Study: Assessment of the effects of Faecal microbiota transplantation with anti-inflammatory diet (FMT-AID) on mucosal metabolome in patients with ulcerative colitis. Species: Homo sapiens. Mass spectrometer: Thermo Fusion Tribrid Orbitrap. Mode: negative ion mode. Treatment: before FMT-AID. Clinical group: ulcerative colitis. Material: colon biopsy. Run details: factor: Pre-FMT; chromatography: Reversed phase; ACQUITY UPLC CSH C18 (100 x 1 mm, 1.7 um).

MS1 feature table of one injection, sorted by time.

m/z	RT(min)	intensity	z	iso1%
353.143	11.78	8.1e4	1	13
259.028	11.78	8.0e4	1	12
548.297	11.78	4.0e4	1	31
494.325	11.78	3.8e4	1	32
421.227	11.78	2.8e4	-	-
660.245	11.78	2.0e4	-	-
115.934	11.78	1.7e4	-	-
392.208	11.78	1.6e4	-	-
134.922	11.78	1.5e4	-	-
297.163	11.78	1.2e4	-	-
558.466	11.78	1.1e4	-	-
761.582	11.78	8.3e3	-	-
552.367	11.80	1.2e5	1	30
132.942	11.80	8.0e4	-	-
412.192	11.80	3.6e4	-	-
597.305	11.80	3.4e4	-	-
176.960	11.80	3.0e4	-	-
226.966	11.80	2.6e4	-	-
600.324	11.80	2.5e4	-	-
160.977	11.80	2.4e4	-	-
367.159	11.80	1.7e4	-	-
174.960	11.80	1.6e4	-	-
342.183	11.80	1.4e4	-	-
130.941	11.80	1.3e4	-	-
174.982	11.80	1.3e4	-	-
353.179	11.80	1.2e4	-	-
610.268	11.80	1.2e4	-	-
886.555	11.80	1.1e4	-	-
245.049	11.80	1.0e4	-	-
354.204	11.80	7.7e3	-	-
98.939	11.83	1.1e5	-	-
429.195	11.83	1.1e5	1	23
146.923	11.83	1.1e5	-	-
302.634	11.83	6.1e4	-	-
407.188	11.83	4.2e4	1	25
148.919	11.83	4.0e4	-	-
173.538	11.83	3.6e4	-	-
365.140	11.83	3.5e4	-	-
100.926	11.83	2.0e4	-	-
441.127	11.83	1.8e4	-	-
288.937	11.83	1.6e4	-	-
393.241	11.83	1.4e4	-	-
368.247	11.83	1.4e4	-	-
174.931	11.83	1.3e4	-	-
207.012	11.83	1.3e4	-	-
469.158	11.83	1.1e4	-	-
427.111	11.83	1.1e4	-	-
373.905	11.83	7.5e3	-	-
393.172	11.86	5.9e4	1	25
243.947	11.86	2.7e4	-	-
339.164	11.86	2.3e4	-	-
506.325	11.86	1.9e4	-	-
392.870	11.86	1.6e4	-	-
115.907	11.86	1.5e4	-	-
156.996	11.86	1.4e4	-	-
257.919	11.86	1.3e4	-	-
244.948	11.86	1.2e4	-	-
471.242	11.86	1.0e4	-	-
452.845	11.86	8.1e3	-	-
102.932	11.89	7.7e4	-	-
379.156	11.89	6.9e4	1	18
213.023	11.89	3.1e4	-	-
419.240	11.89	2.5e4	-	-
518.287	11.89	2.5e4	-	-
434.872	11.89	2.1e4	-	-
455.142	11.89	1.9e4	-	-
355.168	11.89	1.8e4	-	-
312.973	11.89	1.7e4	-	-
102.938	11.89	1.7e4	-	-
246.937	11.89	1.4e4	-	-
104.929	11.89	1.3e4	-	-
117.936	11.89	1.3e4	-	-
308.907	11.89	1.2e4	-	-
372.902	11.92	1.2e5	-	-
322.887	11.92	6.0e4	-	-
133.923	11.92	5.7e4	-	-
102.933	11.92	3.7e4	-	-
130.929	11.92	3.0e4	-	-
303.135	11.92	2.2e4	-	-
148.939	11.92	2.2e4	-	-
100.945	11.92	2.0e4	-	-
130.960	11.92	1.9e4	-	-
502.860	11.92	1.8e4	-	-
174.960	11.92	1.6e4	-	-
112.971	11.92	1.4e4	-	-
532.302	11.92	1.1e4	-	-
68.996	11.92	1.1e4	-	-
474.192	11.92	1.1e4	-	-
512.269	11.92	1.1e4	-	-
383.154	11.92	8.9e3	-	-
319.890	11.92	8.3e3	-	-
194.924	11.95	7.9e4	-	-
117.919	11.95	7.2e4	-	-
260.916	11.95	7.0e4	-	-
260.902	11.95	4.3e4	-	-
390.874	11.95	3.6e4	-	-
194.906	11.95	3.0e4	-	-
333.136	11.95	1.5e4	-	-
526.849	11.95	1.3e4	-	-
388.874	11.95	1.0e4	-	-
198.923	11.98	1.0e5	-	-
154.933	11.98	7.8e4	-	-
136.872	11.98	6.6e4	-	-
200.920	11.98	5.9e4	-	-
266.910	11.98	5.7e4	-	-
156.930	11.98	4.6e4	-	-
188.894	11.98	4.3e4	-	-
328.904	11.98	4.3e4	-	-
202.918	11.98	4.1e4	-	-
268.907	11.98	3.7e4	-	-
328.881	11.98	3.4e4	-	-
334.898	11.98	2.9e4	-	-
258.878	11.98	2.8e4	-	-
146.901	11.98	2.8e4	-	-
182.859	11.98	2.7e4	-	-
144.904	11.98	2.7e4	-	-
270.906	11.98	2.4e4	-	-
256.881	11.98	2.2e4	-	-
182.861	11.98	2.2e4	-	-
100.935	11.98	2.2e4	-	-
402.885	11.98	2.2e4	-	-
184.858	11.98	2.1e4	-	-
330.878	11.98	2.0e4	-	-
115.935	11.98	1.9e4	-	-
606.275	11.98	1.7e4	-	-
336.895	11.98	1.7e4	-	-
192.890	11.98	1.6e4	-	-
396.868	11.98	1.6e4	-	-
318.852	11.98	1.3e4	-	-
140.868	11.98	1.2e4	-	-
332.877	11.98	1.2e4	-	-
114.939	11.98	1.1e4	-	-
218.963	11.98	9.8e3	-	-
440.889	12.01	8.4e4	-	-
180.862	12.01	8.3e4	-	-
178.865	12.01	6.7e4	-	-
134.875	12.01	5.2e4	-	-
190.891	12.01	4.3e4	-	-
110.943	12.01	3.4e4	-	-
158.928	12.01	3.0e4	-	-
324.882	12.01	2.5e4	-	-
138.869	12.01	2.4e4	-	-
458.862	12.01	2.3e4	-	-
138.871	12.01	2.0e4	-	-
112.940	12.01	1.8e4	-	-
174.827	12.01	1.7e4	-	-
414.890	12.01	1.6e4	-	-
294.885	12.01	1.5e4	-	-
570.847	12.01	1.5e4	-	-
238.078	12.01	1.4e4	-	-
182.900	12.01	1.4e4	-	-
172.958	12.01	1.4e4	-	-
324.869	12.01	1.2e4	-	-
243.033	12.01	1.1e4	-	-
278.875	12.01	1.1e4	-	-
196.922	12.01	1.0e4	-	-
460.858	12.01	1.0e4	-	-
420.907	12.01	8.9e3	-	-
170.833	12.04	1.2e5	-	-
168.836	12.04	7.9e4	-	-
446.906	12.04	5.9e4	-	-
166.994	12.04	2.9e4	-	-
262.912	12.04	2.5e4	-	-
174.829	12.04	2.4e4	-	-
172.832	12.04	2.4e4	-	-
100.923	12.04	1.8e4	-	-
130.928	12.04	1.8e4	-	-
115.907	12.04	1.7e4	-	-
174.952	12.04	1.5e4	-	-
159.947	12.04	1.2e4	-	-
299.919	12.04	1.1e4	-	-
398.887	12.04	1.1e4	-	-
208.922	12.04	9.6e3	-	-
209.919	12.04	9.6e3	-	-
126.979	12.04	8.1e3	-	-
172.830	12.07	5.7e4	-	-
154.974	12.07	5.5e4	-	-
508.876	12.07	4.7e4	-	-
90.994	12.07	3.4e4	-	-
396.891	12.07	2.5e4	-	-
328.890	12.07	2.1e4	-	-
362.873	12.07	1.3e4	-	-
266.919	12.07	1.2e4	-	-
240.075	12.07	1.1e4	-	-
112.972	12.07	1.1e4	-	-
318.875	12.07	1.0e4	-	-
482.877	12.07	9.7e3	-	-
176.826	12.07	8.7e3	-	-
246.063	12.07	8.5e3	-	-
271.228	12.07	8.4e3	-	-
373.905	12.07	8.0e3	-	-
244.972	12.10	5.0e4	-	-
198.932	12.10	4.9e4	-	-
231.052	12.10	3.9e4	-	-
145.923	12.10	3.2e4	-	-
294.954	12.10	2.4e4	-	-
204.957	12.10	2.0e4	-	-
330.899	12.10	1.9e4	-	-
287.612	12.10	1.8e4	-	-
216.977	12.10	1.7e4	-	-
